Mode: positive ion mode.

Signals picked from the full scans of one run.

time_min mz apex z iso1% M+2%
15.20 505.255 1.2e1 - - -
15.20 110.928 9.0e0 - - -
15.20 453.788 3.3e1 - - -
15.20 484.493 2.0e1 - - -
15.20 567.565 1.3e1 - - -
15.20 124.963 1.1e1 - - -
15.21 247.881 1.5e1 - - -
15.22 142.992 3.6e1 - - -
15.22 605.586 1.4e1 - - -
15.22 149.027 1.0e1 - - -
15.22 166.996 4.1e0 - - -
15.23 606.608 2.1e1 - - -
15.23 591.562 1.1e1 - - -
15.23 112.979 8.1e0 - - -
15.24 520.509 2.1e1 - - -
15.24 563.536 1.3e1 - - -
15.24 577.590 7.9e0 - - -
15.25 536.509 2.6e1 - - -
15.26 522.504 2.2e1 - - -
15.26 518.473 1.6e1 - - -
15.26 511.504 1.4e1 - - -
15.26 549.522 1.2e1 - - -
15.26 555.576 9.1e0 - - -
15.26 111.687 8.1e0 - - -
15.26 550.534 3.0e1 - - -
15.26 620.599 2.3e1 - - -
15.26 256.917 2.0e1 - - -
15.26 561.525 1.6e1 - - -
15.26 102.508 1.4e1 - - -
15.26 273.165 1.1e1 - - -
15.26 112.137 7.2e0 - - -
15.27 183.962 1.3e1 - - -
15.27 541.210 7.1e0 - - -
15.27 228.194 6.8e0 - - -
15.28 606.588 2.3e1 - - -
15.29 355.085 1.4e1 - - -
15.29 639.163 1.1e1 - - -
15.29 589.544 1.0e1 - - -
15.29 391.286 9.1e0 - - -
15.30 608.600 2.3e1 - - -
